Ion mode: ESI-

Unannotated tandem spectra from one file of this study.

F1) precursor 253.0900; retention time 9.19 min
strong (>30%): 72.9891 61.9843
medium (5-30%): 71.0118
weak (<5%): 44.9929 89.0188 55.0187 111.0425

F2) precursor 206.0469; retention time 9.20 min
strong (>30%): 72.0072
medium (5-30%): 59.0109 62.9880 84.0430 115.0220 57.0296 77.0081 86.0328

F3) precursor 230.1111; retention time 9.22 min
strong (>30%): 116.0700 41.9990 59.0119 98.0197 61.9887 124.0021 127.0500
medium (5-30%): 40.0154 60.0196 67.0258 114.0893

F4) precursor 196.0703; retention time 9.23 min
strong (>30%): 78.9583 96.9671
medium (5-30%): 44.0131
weak (<5%): 76.0068 94.0412

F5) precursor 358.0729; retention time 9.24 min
strong (>30%): 163.0045 129.0154 85.0272
medium (5-30%): 59.0152 147.0197 139.0435 45.9922 93.0708 101.0276 124.0069 155.0487 267.9869

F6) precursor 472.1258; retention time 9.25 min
strong (>30%): 132.0289
medium (5-30%): 102.0186
weak (<5%): 248.9730 86.0224 171.0622 214.0049 428.2108

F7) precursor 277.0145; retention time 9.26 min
strong (>30%): 96.9574
medium (5-30%): 57.0339 59.0088 84.0431 83.0313 115.0191 41.0049 122.0370 148.0458 189.1242

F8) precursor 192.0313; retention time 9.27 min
strong (>30%): 84.0431 101.0108 62.9892 77.0033 98.0213
medium (5-30%): 70.0269 57.0339 72.0049 41.9955 47.9674 60.9756 54.0314 44.0103 60.9702 73.0144 86.0056
weak (<5%): 41.9937 55.0177

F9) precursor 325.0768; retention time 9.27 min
strong (>30%): 59.0187 113.0225 145.0316 188.9432
medium (5-30%): 42.9981 59.0101 85.0069 87.0120 155.1053 182.9969 118.9802 129.0208 143.0430 166.1242 265.1588

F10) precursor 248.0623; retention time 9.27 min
strong (>30%): 61.9879 62.9928 164.0402 112.0787 86.0058 140.0716
medium (5-30%): 58.9972 100.0348 110.0354 120.0415 157.0402 55.0210 75.0086 128.0297 146.0402

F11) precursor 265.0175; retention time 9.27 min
strong (>30%): 205.1561 59.0154 61.9901 96.9590
medium (5-30%): 45.0017 73.0242 71.0168 126.9050 166.0643 183.1049

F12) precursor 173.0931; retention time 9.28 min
strong (>30%): 136.9440 59.0109 68.9963 93.0357 116.9440

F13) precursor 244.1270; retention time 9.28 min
strong (>30%): 61.9855 63.9908

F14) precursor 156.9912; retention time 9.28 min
strong (>30%): 59.0166
weak (<5%): 41.0420 67.0159 69.0340 67.0240

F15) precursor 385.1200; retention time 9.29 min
strong (>30%): 59.0142 113.0251 205.0475 367.0971
medium (5-30%): 61.9844 157.0294 169.0316 341.1743 113.0147 128.0311 145.0245 157.0224 297.1853 367.0783 72.9916 179.0589 199.0963 240.0620

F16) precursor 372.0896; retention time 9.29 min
strong (>30%): 192.0312 84.0417 128.0310
medium (5-30%): 177.0014 62.9869 98.0212
weak (<5%): 148.0406 61.9866 315.0412

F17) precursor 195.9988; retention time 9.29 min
strong (>30%): 78.9584 96.9755
medium (5-30%): 67.0319

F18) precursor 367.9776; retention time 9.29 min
strong (>30%): 308.0876 113.0268 187.0424 188.0492 248.0664 114.0299 157.0331 145.0314 247.0598 71.0133
medium (5-30%): 158.0333 278.0808 218.0592 85.0107 85.0301 146.0368 217.0535 89.0244

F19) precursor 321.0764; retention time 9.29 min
strong (>30%): 59.0130 141.0110
weak (<5%): 71.0106

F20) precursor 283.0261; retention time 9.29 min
strong (>30%): 151.0204
medium (5-30%): 61.9865
weak (<5%): 59.0130 114.0129 144.9718 148.9927 157.0291 265.2447 92.9544 102.9986 136.0325 152.9125 183.1385

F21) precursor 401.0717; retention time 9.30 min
strong (>30%): 59.0120 61.9877 134.0420 221.0088 313.0919 160.9939 59.0055 118.9752 131.0457 140.9844 190.9537 190.9556
medium (5-30%): 79.0193 119.9843 205.0835 248.9686 293.0083 357.1041

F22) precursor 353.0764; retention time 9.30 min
strong (>30%): 59.0119
medium (5-30%): 188.9366 173.0642 44.9986 61.9876 87.0036 113.0189
weak (<5%): 71.9893 85.0245 99.0098 105.0189 135.0100 172.0579 196.0332 224.0451 127.0025 140.9725 201.0088

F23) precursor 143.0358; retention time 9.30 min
strong (>30%): 59.0109
medium (5-30%): 61.0808 98.6849

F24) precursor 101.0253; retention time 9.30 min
strong (>30%): 55.0176 69.9986

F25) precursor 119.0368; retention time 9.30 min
strong (>30%): 59.0119

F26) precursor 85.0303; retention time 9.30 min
strong (>30%): 45.9893 41.9954

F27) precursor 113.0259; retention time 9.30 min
strong (>30%): 44.9995 55.0187 68.9986 41.0013
medium (5-30%): 55.0155 82.0039

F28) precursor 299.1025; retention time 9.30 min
strong (>30%): 59.0121
medium (5-30%): 223.0221 156.9802 216.9976 219.1191 282.9873 44.9968 84.9821 193.1607 200.9377 255.0602

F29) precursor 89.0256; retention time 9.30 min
strong (>30%): 43.0171 41.0066 73.0130

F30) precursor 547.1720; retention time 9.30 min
strong (>30%): 367.1019
weak (<5%): 247.0594

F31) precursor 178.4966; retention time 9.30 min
strong (>30%): 59.0119 71.0129
medium (5-30%): 41.0031
weak (<5%): 43.0172 58.0021 89.0214 55.0166 85.0297

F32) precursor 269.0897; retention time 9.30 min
strong (>30%): 59.0130 61.9843 89.0201 59.0087 87.0050
medium (5-30%): 226.0027 81.0349 97.0208 130.9622 157.0274 197.0859 241.1738

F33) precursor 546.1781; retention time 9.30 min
strong (>30%): 327.0802 324.0146 324.0348 365.9667 382.1135

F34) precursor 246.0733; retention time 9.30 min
strong (>30%): 59.0131 61.9866 61.9832 63.9897 84.0121 126.0181 71.0071 101.0192 156.0287
medium (5-30%): 44.0223 79.0243 124.0023 145.9907

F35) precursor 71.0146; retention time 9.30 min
strong (>30%): 41.0060
medium (5-30%): 53.0022

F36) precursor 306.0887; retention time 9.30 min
strong (>30%): 126.0024 124.0086 84.0132 113.0265 186.0443
medium (5-30%): 144.0311 59.0138 71.0151 99.9993 171.9464 195.9576

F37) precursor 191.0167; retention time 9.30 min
strong (>30%): 61.9844 57.9723 71.0107 147.0097 44.9949 147.0012
medium (5-30%): 87.0051

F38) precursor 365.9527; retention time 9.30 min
strong (>30%): 113.0206 246.0637 156.0322 306.0859 186.0418
medium (5-30%): 168.0315 144.0292 276.0767 216.0560 71.0130 85.0273 84.0109 204.0520 89.0202 114.0206 126.0212 42.0010 125.0215

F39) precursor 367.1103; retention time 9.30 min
strong (>30%): 113.0220 187.0383 307.0810 157.0275 247.0574 145.0294 85.0078 277.0685
medium (5-30%): 217.0491 71.0106 169.0278 127.0170 115.0175 125.0215 205.0493 85.0272 42.9969 89.0202

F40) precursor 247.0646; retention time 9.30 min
strong (>30%): 59.0129 87.0532
medium (5-30%): 127.0166 41.9963 72.0404 85.0063 85.0270 115.0172 173.0400 56.0085 145.0475 217.1104

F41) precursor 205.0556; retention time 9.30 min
strong (>30%): 85.0051 59.0130
medium (5-30%): 82.9723 113.0174 55.0165 78.9581 105.0275 177.1281

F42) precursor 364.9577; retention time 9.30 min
strong (>30%): 59.0120 113.0191 187.0364 157.0293
medium (5-30%): 71.0106 169.0314 115.0175 245.0371 247.0640 319.0808 275.0498 127.0186 85.0272 145.0277 85.0078 259.0595 87.0077 305.0609

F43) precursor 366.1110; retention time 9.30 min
strong (>30%): 113.0240 366.1091 186.0463 156.0345 306.0893 246.0689 84.0138 144.0365 71.0145 216.0567
medium (5-30%): 276.0799 168.0357 126.0233 85.0290 114.0241 125.0236 89.0246 204.0567

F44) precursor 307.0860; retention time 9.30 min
strong (>30%): 85.0052 127.0233 187.0402 157.0310 217.0491 71.0106 101.0206 145.0260
medium (5-30%): 44.9967 115.0205 247.0618 125.0231 42.9988 145.0227 42.9969 131.0345 205.0573 69.0336

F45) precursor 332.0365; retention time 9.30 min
strong (>30%): 120.9652 59.0098 78.9532
medium (5-30%): 100.0373 140.0098 226.1252

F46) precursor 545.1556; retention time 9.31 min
strong (>30%): 365.0810 367.0970
medium (5-30%): 244.9889 305.0071
weak (<5%): 247.0509 287.0115 319.0784 364.1031 297.0208 201.0292 271.0092

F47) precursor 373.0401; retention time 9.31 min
strong (>30%): 59.0145
medium (5-30%): 91.0226
weak (<5%): 61.9825 91.0146 114.0510 129.0176 207.9491

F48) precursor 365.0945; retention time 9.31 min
strong (>30%): 157.0256 59.0130 85.0078 113.0190 245.0456 247.0659 187.0381 259.0592 275.0541
medium (5-30%): 125.0182 145.0259 169.0276 203.0350 229.0479 305.0580 319.0829 85.0039 97.0609

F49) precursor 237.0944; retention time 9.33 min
strong (>30%): 59.0109 79.9562
medium (5-30%): 89.0202 71.0130 44.9958 85.0260 87.0064 57.0307
weak (<5%): 73.0264

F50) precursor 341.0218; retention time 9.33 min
strong (>30%): 59.0120
medium (5-30%): 89.0202 101.0206 44.9948 71.0154 221.0672 61.9877 113.0206 119.0242 46.0018 137.0048 153.0255 197.0506 216.0726 281.2411

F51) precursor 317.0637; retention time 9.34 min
strong (>30%): 59.0130 59.0098 61.9865
medium (5-30%): 87.0037 115.0325 145.0395 257.1996 73.0263 101.0558 119.0470 134.0468 225.0377 285.1482

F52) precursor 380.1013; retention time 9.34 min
strong (>30%): 59.0098 87.0050 99.0001 127.0121 335.0595 43.0033 174.0162 198.0383 245.0457 260.0471 290.1333

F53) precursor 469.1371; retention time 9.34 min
strong (>30%): 61.9865 247.0613 113.0189 289.0848 409.1237
medium (5-30%): 141.0108 157.0202 212.0183 247.0525 368.0860 78.9556 97.0263 126.9994 196.0628 256.9789 277.9842 298.9794 311.1108

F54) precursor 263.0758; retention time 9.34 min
strong (>30%): 59.0130
medium (5-30%): 98.9986 141.0141 71.0094 111.0025
weak (<5%): 56.9946 58.0074 61.9876 80.9945 112.0129 143.0171 222.9817

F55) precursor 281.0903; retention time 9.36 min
strong (>30%): 59.0109 71.0071 118.9752 139.0123 80.9580 159.0524 203.0352 252.0442

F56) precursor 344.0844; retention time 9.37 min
strong (>30%): 61.9855
weak (<5%): 284.2607

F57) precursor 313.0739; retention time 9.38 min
strong (>30%): 166.0201 59.0118
medium (5-30%): 126.9028 91.0166 79.9535 74.9874 126.8964 61.9875 80.9640
weak (<5%): 61.9809 71.0092 136.0028 87.0388

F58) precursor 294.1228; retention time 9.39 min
strong (>30%): 114.0520
medium (5-30%): 59.0119 89.0201 71.0094
weak (<5%): 119.0302

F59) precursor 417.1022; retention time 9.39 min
strong (>30%): 61.9891
medium (5-30%): 114.0555 251.1012 59.0145 101.0619 129.0256 179.1250 236.9251 374.1282

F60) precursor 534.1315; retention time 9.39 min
strong (>30%): 61.9864
medium (5-30%): 275.0139

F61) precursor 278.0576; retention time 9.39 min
strong (>30%): 114.0504 61.9865
medium (5-30%): 59.0076 109.0642 152.0186 219.9814

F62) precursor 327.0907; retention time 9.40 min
strong (>30%): 59.0151 114.0534
medium (5-30%): 87.0062 105.0721 205.1555 290.9677

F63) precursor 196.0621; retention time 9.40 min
strong (>30%): 114.0535
medium (5-30%): 78.9582
weak (<5%): 68.0498 112.0471

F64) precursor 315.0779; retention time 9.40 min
strong (>30%): 255.2303 61.9854
medium (5-30%): 190.0358

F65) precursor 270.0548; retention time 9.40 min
strong (>30%): 61.9843
medium (5-30%): 41.9973 138.0412 208.1487

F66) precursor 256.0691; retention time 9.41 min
strong (>30%): 61.9865
medium (5-30%): 59.0108
weak (<5%): 114.0489 168.0076 57.0349 129.0154

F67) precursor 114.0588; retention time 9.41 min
strong (>30%): 44.9967 86.0225 68.0498 42.0346
medium (5-30%): 40.0173 112.0383

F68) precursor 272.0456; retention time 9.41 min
strong (>30%): 114.0534 61.9832 210.0007
medium (5-30%): 111.0217 157.0537 181.0673

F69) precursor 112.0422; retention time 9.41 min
strong (>30%): 50.0039 50.0098

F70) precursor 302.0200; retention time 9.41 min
strong (>30%): 114.0534 61.9865
medium (5-30%): 59.0087 61.9832 44.9967 81.0336 202.0346

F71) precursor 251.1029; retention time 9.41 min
strong (>30%): 114.0504
medium (5-30%): 61.9854 235.1201 59.0151
weak (<5%): 72.9867 88.0011 161.0204 181.0446 219.1270

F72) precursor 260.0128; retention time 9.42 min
strong (>30%): 61.9832 59.0108 111.0498 182.0238

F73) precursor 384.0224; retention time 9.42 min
strong (>30%): 114.0579 61.9843 140.0080
medium (5-30%): 182.0503 238.0398 261.0797

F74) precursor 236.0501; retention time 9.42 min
strong (>30%): 61.9865
medium (5-30%): 114.0489 59.0162
weak (<5%): 99.0014 145.0360
